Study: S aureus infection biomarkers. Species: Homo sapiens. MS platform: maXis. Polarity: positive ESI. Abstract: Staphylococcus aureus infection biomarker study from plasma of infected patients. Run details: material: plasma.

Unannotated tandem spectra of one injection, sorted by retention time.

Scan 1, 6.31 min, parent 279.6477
peak_mz <- c(86.0964, 104.1082, 112.9901, 124.9999, 131.0021, 136.9322, 149.0132, 154.9417, 162.9452, 163.0157, 166.0630, 172.9552, 180.9592, 181.0275, 184.0742, 185.0763, 190.9639, 192.9587, 198.9678, 210.9701, 216.9797, 228.9773, 240.1016)
height <- c(12, 34, 12, 18, 9, 16, 15, 9, 10, 5, 5, 16, 9, 5, 100, 5, 38, 9, 15, 6, 47, 20, 4)

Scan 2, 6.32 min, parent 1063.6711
peak_mz <- c(104.1074, 184.0735, 502.3289, 520.3391, 521.3425, 522.3455, 526.3291, 544.3391, 545.3423, 546.3463, 1063.6698)
height <- c(19, 39, 5, 100, 26, 4, 4, 95, 27, 5, 29)

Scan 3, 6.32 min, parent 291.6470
peak_mz <- c(86.0961, 104.1075, 105.0687, 105.1122, 112.9915, 125.0001, 131.0027, 136.9324, 149.0121, 154.9413, 162.9490, 163.0187, 166.0585, 172.9537, 180.9575, 184.0731, 185.0770, 190.9617, 192.9596, 198.9686, 210.9669, 216.9779, 217.9852, 228.9794, 241.0767, 246.9929, 258.0424)
height <- c(5, 39, 9, 5, 10, 33, 8, 13, 9, 13, 19, 5, 4, 22, 24, 100, 6, 62, 5, 16, 13, 69, 5, 28, 5, 5, 8)

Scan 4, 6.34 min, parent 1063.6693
peak_mz <- c(104.1072, 184.0734, 502.3293, 520.3392, 521.3425, 522.3459, 526.3295, 542.3221, 544.3392, 545.3428, 546.3442, 1063.6697)
height <- c(23, 49, 6, 100, 27, 5, 5, 5, 92, 27, 5, 17)

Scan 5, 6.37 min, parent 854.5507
peak_mz <- c(104.1077, 146.9819, 184.0734, 337.2730, 483.2483, 484.2491, 485.2537, 542.3213, 543.3257, 544.3254)
height <- c(37, 6, 4, 4, 92, 20, 4, 100, 27, 6)

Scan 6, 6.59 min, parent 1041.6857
peak_mz <- c(104.1074, 184.0736, 459.2472, 496.3388, 497.3451, 518.3207, 519.3210, 528.3451, 544.3365, 545.3419, 546.3549, 547.3583, 548.3604, 1041.6829)
height <- c(33, 63, 10, 100, 25, 22, 6, 5, 10, 4, 84, 26, 5, 14)

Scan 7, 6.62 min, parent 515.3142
peak_mz <- c(86.0965, 104.1071, 146.9828, 184.0753, 216.9780, 313.2718, 459.1897, 459.2473, 460.2522, 478.3351)
height <- c(4, 33, 27, 28, 5, 38, 5, 100, 11, 7)

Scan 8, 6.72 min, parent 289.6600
peak_mz <- c(104.1074, 125.0008, 144.9952, 149.0117, 178.9190, 181.0243, 184.0735, 188.9247, 196.9280, 205.9433, 206.9357, 214.9405, 216.9795, 229.9857, 231.9290, 232.9529, 233.9213, 237.9553, 237.9915, 240.1042, 240.9556, 252.9545, 256.0035, 257.0063, 258.0191, 270.9690, 272.9889, 274.0150)
height <- c(16, 23, 7, 8, 7, 13, 47, 22, 18, 7, 10, 100, 9, 7, 15, 10, 9, 7, 24, 14, 12, 14, 68, 8, 8, 13, 10, 28)

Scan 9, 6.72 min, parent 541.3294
peak_mz <- c(104.1074, 146.9821, 184.0742, 216.9789, 240.1006, 339.2219, 339.2885, 475.2126, 485.2634, 486.2644, 504.3465, 505.3477)
height <- c(53, 16, 16, 6, 5, 6, 25, 9, 100, 8, 15, 5)

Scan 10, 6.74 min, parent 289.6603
peak_mz <- c(86.0988, 93.0697, 104.1055, 116.9887, 125.0004, 149.0131, 181.0313, 184.0720, 188.9280, 196.9294, 214.9413, 222.9521, 231.9278, 231.9554, 232.9512, 237.9929, 240.1006, 240.9582, 244.9512, 252.9534, 255.9677, 256.0016, 257.0042, 258.0078, 259.9979, 270.9628, 272.9857, 274.0180)
height <- c(8, 11, 24, 9, 21, 10, 8, 46, 24, 11, 100, 9, 13, 9, 18, 29, 30, 13, 8, 17, 9, 76, 13, 8, 7, 12, 8, 19)

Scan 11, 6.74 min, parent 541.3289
peak_mz <- c(104.1071, 146.9825, 184.0731, 216.9766, 339.2248, 339.2892, 475.2104, 485.2622, 486.2674, 504.3459)
height <- c(44, 22, 19, 5, 5, 26, 7, 100, 7, 13)

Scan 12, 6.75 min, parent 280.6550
peak_mz <- c(86.0951, 98.9779, 104.1060, 105.1108, 112.9912, 118.9138, 125.0003, 131.0000, 136.9293, 149.0222, 150.0351, 154.9411, 162.9433, 167.0229, 172.9526, 180.9585, 184.0728, 185.0758, 190.9624, 192.9583, 198.9693, 210.9693, 213.9783, 216.9785, 217.9888, 228.9779, 246.9908, 258.0434)
height <- c(4, 11, 34, 5, 20, 6, 26, 11, 17, 25, 7, 16, 6, 14, 29, 16, 100, 7, 40, 7, 24, 8, 7, 44, 5, 34, 8, 6)

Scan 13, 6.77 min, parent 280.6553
peak_mz <- c(104.1054, 112.9899, 118.9219, 121.0274, 136.9321, 149.0227, 150.0290, 154.9379, 180.9545, 184.0715, 190.9653, 198.9684, 210.9751, 216.9799, 228.9767)
height <- c(7, 5, 6, 7, 4, 100, 8, 7, 6, 36, 17, 10, 4, 19, 6)

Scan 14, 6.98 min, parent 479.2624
peak_mz <- c(84.0833, 104.1050, 105.0700, 125.0049, 184.0753, 202.0469, 231.2113, 257.1993, 273.1045, 303.1827, 341.2972, 392.1745, 405.1794, 424.2105, 477.2758, 479.2613)
height <- c(4, 5, 4, 8, 70, 4, 4, 4, 5, 5, 13, 5, 5, 4, 12, 100)

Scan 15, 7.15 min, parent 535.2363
peak_mz <- c(86.0954, 101.0609, 104.1081, 125.0006, 165.1730, 184.0730, 197.0800, 228.9811, 240.1031, 280.1585, 394.2176, 495.2459, 496.2376, 496.2918, 532.3632, 533.2142, 535.2365)
height <- c(1, 1, 3, 2, 1, 13, 1, 1, 1, 1, 1, 1, 1, 1, 1, 3, 100)

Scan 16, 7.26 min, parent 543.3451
peak_mz <- c(104.1070, 146.9829, 184.0728, 216.9783, 320.1448, 341.3056, 408.2343, 434.2113, 487.2789, 488.2800, 506.3595)
height <- c(47, 23, 16, 5, 5, 21, 12, 5, 100, 7, 9)

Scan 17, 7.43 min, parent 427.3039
peak_mz <- c(177.1613, 184.0752, 198.9663, 264.2707, 427.3051)
height <- c(4, 15, 6, 4, 100)

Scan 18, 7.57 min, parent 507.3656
peak_mz <- c(104.1073, 121.1003, 124.9995, 165.0929, 175.1481, 181.0233, 184.0726, 191.1060, 227.1287, 240.1083, 243.1764, 335.1829, 339.2506, 340.2541, 376.1801, 505.3477, 507.3658)
height <- c(46, 5, 18, 4, 5, 9, 100, 8, 15, 5, 5, 4, 95, 21, 5, 6, 10)

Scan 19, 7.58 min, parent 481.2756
peak_mz <- c(81.0747, 109.1047, 149.0491, 167.0582, 173.1312, 184.0722, 207.0464, 223.0624, 224.0326, 224.0642, 225.0451, 226.0403, 227.0397, 240.0966, 281.0504, 282.0521, 283.0374, 285.0186, 299.0633, 300.0642, 301.0587, 302.0550, 303.0221, 310.2960, 355.0711, 403.3559, 479.2691, 481.2733)
height <- c(6, 7, 8, 11, 6, 50, 8, 42, 5, 17, 100, 15, 19, 5, 23, 6, 6, 8, 56, 31, 22, 5, 6, 5, 6, 5, 6, 15)

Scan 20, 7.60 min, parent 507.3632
peak_mz <- c(86.0968, 104.1069, 124.9986, 184.0736, 227.1336, 270.0709, 319.1036, 337.2341, 339.2208, 339.2524, 340.2563, 375.1785, 383.1446, 447.1790, 489.3508, 507.3603)
height <- c(5, 37, 19, 100, 14, 5, 6, 5, 5, 19, 8, 18, 5, 5, 5, 7)

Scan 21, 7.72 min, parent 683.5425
peak_mz <- c(184.0735, 353.2653, 354.2682, 501.3522)
height <- c(53, 100, 22, 7)

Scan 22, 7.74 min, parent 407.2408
peak_mz <- c(95.0824, 124.9993, 161.1276, 184.0739, 186.0788, 264.2662, 313.2064, 351.1838, 407.2390)
height <- c(4, 4, 3, 43, 3, 11, 3, 4, 100)

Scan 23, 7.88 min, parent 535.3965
peak_mz <- c(184.0752, 219.1358, 307.1088, 311.2187, 339.2501, 340.2551, 363.1690, 533.3829, 535.3972)
height <- c(5, 22, 4, 6, 100, 18, 5, 6, 24)

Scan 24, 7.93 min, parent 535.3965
peak_mz <- c(184.0763, 187.1477, 219.1400, 307.1090, 337.2344, 339.2519, 340.2521, 341.2510, 363.1666, 533.3754, 535.3958)
height <- c(9, 4, 9, 6, 5, 100, 13, 5, 4, 7, 22)

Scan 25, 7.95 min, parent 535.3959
peak_mz <- c(219.1347, 339.2513, 340.2543, 363.1711, 535.3965)
height <- c(8, 100, 23, 5, 15)

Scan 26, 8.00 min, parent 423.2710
peak_mz <- c(93.0764, 106.0729, 125.0016, 161.0940, 161.1316, 184.0741, 420.3417, 423.2764)
height <- c(6, 6, 6, 9, 8, 35, 6, 100)

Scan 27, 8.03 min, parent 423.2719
peak_mz <- c(86.0985, 95.0871, 163.0153, 168.9880, 184.0703, 185.0083, 185.0797, 187.1428, 203.0274, 215.1099, 233.9871, 275.1987, 326.2937, 339.2152, 423.2707)
height <- c(8, 10, 7, 6, 25, 6, 6, 5, 5, 5, 7, 8, 6, 5, 100)

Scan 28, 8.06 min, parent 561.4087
peak_mz <- c(109.0998, 125.0006, 133.0822, 145.1057, 167.1503, 169.0441, 184.0773, 189.1648, 191.1796, 197.1873, 198.1943, 207.1733, 225.1836, 264.2744, 271.2460, 281.1657, 283.1939, 288.1017, 337.2355, 339.2510, 360.1409, 427.2559, 559.3961, 561.4128)
height <- c(8, 5, 4, 4, 4, 4, 23, 8, 4, 23, 7, 9, 17, 8, 4, 5, 5, 4, 4, 12, 5, 4, 58, 100)

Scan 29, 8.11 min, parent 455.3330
peak_mz <- c(163.0169, 184.0724, 230.1111, 383.3339, 455.3337)
height <- c(6, 33, 4, 4, 100)

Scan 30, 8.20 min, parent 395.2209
peak_mz <- c(116.9718, 116.9854, 118.9681, 130.9999, 143.0009, 145.0149, 148.9649, 157.0156, 158.9994, 161.0141, 167.0361, 170.9964, 173.0102, 174.9912, 176.9839, 177.0070, 181.0524, 184.0696, 185.0093, 187.0296, 189.0058, 191.0008, 191.0221, 199.0252, 203.0230, 213.0405, 331.1778, 367.1982)
height <- c(14, 10, 11, 17, 11, 10, 22, 13, 14, 14, 15, 26, 19, 90, 14, 46, 12, 13, 14, 10, 100, 27, 21, 16, 23, 20, 14, 11)

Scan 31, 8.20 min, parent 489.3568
peak_mz <- c(85.0706, 113.0643, 123.0427, 133.1030, 147.1171, 169.0736, 184.0774, 191.1113, 201.1345, 207.8885, 209.1129, 211.1282, 219.1319, 237.1086, 237.1483, 245.1542, 247.1701, 265.1744, 275.1955, 307.1143, 319.1137, 320.1078, 321.2391, 363.1748, 375.1746, 472.3504, 487.3471, 489.3529)
height <- c(6, 6, 7, 9, 10, 7, 35, 6, 7, 6, 24, 18, 8, 6, 23, 8, 9, 14, 6, 6, 8, 6, 17, 9, 8, 6, 25, 100)

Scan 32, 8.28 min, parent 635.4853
peak_mz <- c(184.0727, 185.0759, 191.1482, 203.0217, 227.0708, 265.0641, 307.1879, 323.1205, 335.1647, 337.1589, 339.2511, 359.2027, 451.1951, 633.4675, 635.4857)
height <- c(31, 5, 4, 4, 4, 4, 4, 5, 5, 3, 9, 3, 6, 32, 100)

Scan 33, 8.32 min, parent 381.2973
peak_mz <- c(130.9989, 140.9862, 145.0143, 149.0103, 153.0187, 155.0066, 157.0176, 159.0128, 167.0342, 169.0141, 170.9969, 171.0322, 174.9900, 176.9865, 181.0532, 185.0119, 187.0059, 189.0047, 191.0007, 195.0654, 199.0273, 201.0208, 203.0212, 205.0194, 209.0826, 217.0341, 221.0793, 381.2939)
height <- c(44, 18, 12, 17, 33, 14, 11, 13, 13, 11, 22, 18, 54, 31, 22, 55, 13, 100, 29, 16, 39, 14, 62, 29, 12, 16, 11, 56)

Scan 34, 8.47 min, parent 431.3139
peak_mz <- c(116.0723, 165.0948, 174.9695, 184.0739, 189.0103, 229.0527, 302.8155, 413.2923, 431.3128)
height <- c(4, 4, 4, 11, 4, 4, 4, 6, 100)

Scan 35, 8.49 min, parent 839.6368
peak_mz <- c(184.0737, 431.3127, 432.3165)
height <- c(29, 100, 28)

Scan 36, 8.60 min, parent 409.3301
peak_mz <- c(86.0956, 124.9977, 177.0930, 184.0748, 185.0807, 262.2503, 264.2718)
height <- c(10, 6, 6, 100, 15, 17, 18)

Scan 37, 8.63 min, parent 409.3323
peak_mz <- c(98.9831, 125.0003, 177.0936, 184.0735, 185.0769, 191.1116, 262.2516, 263.2552, 264.2661, 265.2741)
height <- c(4, 16, 8, 100, 13, 4, 12, 4, 35, 8)

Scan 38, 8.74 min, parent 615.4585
peak_mz <- c(133.0986, 141.1280, 155.1330, 161.1342, 167.0272, 184.0715, 219.1062, 260.9536, 298.1924, 335.2171, 337.2321, 338.2481, 339.2494, 340.2510, 359.0271, 382.1853, 489.7059, 613.4409, 615.4541)
height <- c(9, 9, 10, 12, 10, 23, 8, 11, 8, 24, 31, 11, 43, 10, 10, 8, 9, 21, 100)

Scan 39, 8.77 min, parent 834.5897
peak_mz <- c(184.0735, 185.0772, 224.2388, 236.2379, 237.2415, 254.2472, 264.2681, 265.2755, 282.2774, 462.4659, 474.4722, 492.4766, 493.4805, 494.4819, 816.5740)
height <- c(100, 6, 8, 96, 12, 16, 35, 8, 5, 9, 17, 36, 15, 4, 7)

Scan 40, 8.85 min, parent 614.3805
peak_mz <- c(97.0699, 121.0971, 126.0551, 138.0290, 138.0533, 139.0605, 139.1090, 144.0668, 161.1288, 168.0683, 184.0750, 186.0784, 204.0861, 252.2679, 253.2434, 253.2740, 264.2673, 265.2718, 266.2686, 279.2326, 282.2805, 337.2376, 339.2526, 340.2468, 355.0648, 520.5104, 521.5147, 614.3794)
height <- c(6, 9, 15, 5, 43, 9, 6, 16, 5, 9, 13, 11, 12, 11, 6, 9, 100, 22, 5, 7, 18, 22, 33, 5, 6, 5, 7, 12)

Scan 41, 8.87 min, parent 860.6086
peak_mz <- c(184.0735, 185.0775, 250.2546, 262.2528, 263.2580, 280.2632, 500.4867, 518.4922, 519.4970)
height <- c(85, 5, 12, 100, 17, 12, 10, 34, 11)

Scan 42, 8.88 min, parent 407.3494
peak_mz <- c(124.9986, 125.0589, 184.0725, 185.0762, 262.2544, 264.2685, 265.2708)
height <- c(5, 6, 100, 5, 12, 37, 5)

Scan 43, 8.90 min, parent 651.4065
peak_mz <- c(184.0745, 185.0790, 195.1337, 201.0021, 276.2183, 371.1786, 391.2004, 593.3408, 595.3527, 649.3934, 651.4065)
height <- c(100, 18, 6, 5, 5, 12, 5, 6, 7, 21, 99)

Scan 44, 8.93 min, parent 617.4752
peak_mz <- c(126.1533, 138.0531, 168.0017, 184.0730, 204.0848, 205.0924, 264.2662, 282.2805, 331.9512, 332.9575, 335.2267, 337.2337, 338.2348, 339.2495, 340.2474, 393.9586, 413.9813, 415.9713, 455.9809, 457.9850, 475.9995, 477.9943, 520.5072, 540.0065, 558.0248, 615.4117, 615.4610, 617.4750)
height <- c(4, 7, 4, 10, 9, 6, 11, 4, 4, 4, 6, 30, 8, 32, 9, 4, 8, 5, 9, 4, 9, 18, 5, 24, 11, 4, 7, 100)

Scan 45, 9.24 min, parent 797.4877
peak_mz <- c(184.0739, 250.1043, 292.1501, 380.1673, 422.2111, 423.2195, 678.4536, 679.4563, 704.4297)
height <- c(100, 6, 18, 6, 19, 8, 20, 10, 7)

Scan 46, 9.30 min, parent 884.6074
peak_mz <- c(184.0726, 185.0773, 284.0000, 305.9886, 341.3004, 627.5376, 884.6078)
height <- c(18, 3, 3, 1, 2, 3, 100)

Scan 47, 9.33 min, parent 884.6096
peak_mz <- c(96.0904, 104.1086, 184.0727, 283.0158, 283.9964, 341.2693, 627.5392, 884.6059)
height <- c(1, 2, 21, 2, 3, 1, 1, 100)

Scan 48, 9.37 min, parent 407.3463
peak_mz <- c(86.0984, 184.0737, 185.0747, 262.2573, 263.2591, 264.2704, 265.2710)
height <- c(5, 100, 14, 20, 5, 34, 6)

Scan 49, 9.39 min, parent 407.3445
peak_mz <- c(125.0035, 141.0528, 184.0737, 185.0758, 262.2541, 264.2700, 265.2687)
height <- c(8, 5, 100, 7, 19, 26, 8)

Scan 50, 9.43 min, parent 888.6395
peak_mz <- c(184.0742, 250.2497, 262.2514, 264.2694, 265.2509, 265.2752, 282.2621, 282.2845, 283.0209, 283.2797, 283.9941, 285.0007, 299.0714, 310.0295, 341.3209, 355.0695, 546.5230, 547.5235, 605.5905, 627.5332, 884.5901, 885.5975, 886.6202)
height <- c(67, 6, 25, 100, 11, 15, 7, 10, 6, 6, 18, 7, 8, 6, 7, 6, 45, 18, 6, 8, 8, 18, 8)

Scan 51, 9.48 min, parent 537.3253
peak_mz <- c(147.1140, 253.0429, 254.0438, 264.2672, 271.0534, 282.2795, 309.1043, 310.1086, 327.1173, 365.1673, 366.1733, 383.1867, 406.1961, 421.2264, 422.2332, 499.2727)
height <- c(7, 100, 11, 10, 5, 19, 99, 14, 8, 68, 13, 4, 4, 16, 5, 13)
